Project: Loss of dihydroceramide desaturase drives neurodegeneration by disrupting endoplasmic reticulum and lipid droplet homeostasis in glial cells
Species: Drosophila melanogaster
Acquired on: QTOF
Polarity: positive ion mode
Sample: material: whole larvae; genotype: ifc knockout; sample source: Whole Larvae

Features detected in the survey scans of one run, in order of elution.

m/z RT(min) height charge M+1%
517.052 1.40 1.4e3 - -
512.970 1.40 1.4e3 - -
476.135 1.40 1.4e3 - -
207.972 1.40 1.4e3 - -
132.987 1.40 1.4e3 - -
528.105 1.40 1.3e3 - -
572.095 1.40 1.3e3 - -
221.185 1.40 1.2e3 - -
90.054 1.41 7.9e3 - -
449.067 1.41 6.6e3 1 22
164.028 1.41 5.3e3 - -
101.071 1.41 4.7e3 - -
222.988 1.41 4.3e3 - -
276.000 1.41 4.2e3 - -
252.971 1.41 4.0e3 - -
207.998 1.41 3.3e3 - -
534.145 1.41 2.4e3 - -
368.029 1.41 1.8e3 - -
432.170 1.41 1.8e3 - -
245.953 1.41 1.7e3 - -
259.987 1.41 1.6e3 - -
550.115 1.41 1.6e3 - -
165.987 1.41 1.3e3 - -
203.052 1.42 8.1e3 - -
185.032 1.42 4.5e3 - -
159.027 1.42 2.2e3 - -
363.070 1.42 2.1e3 - -
216.948 1.42 1.9e3 - -
549.130 1.42 1.8e3 - -
150.013 1.42 1.7e3 - -
214.990 1.42 1.6e3 - -
584.135 1.42 1.6e3 - -
514.968 1.42 1.6e3 - -
149.992 1.42 1.6e3 - -
268.946 1.42 1.3e3 - -
595.088 1.42 1.3e3 - -
232.921 1.42 1.2e3 - -
292.197 1.43 8.1e3 1 14
200.040 1.43 7.2e3 - -
140.068 1.43 4.7e3 - -
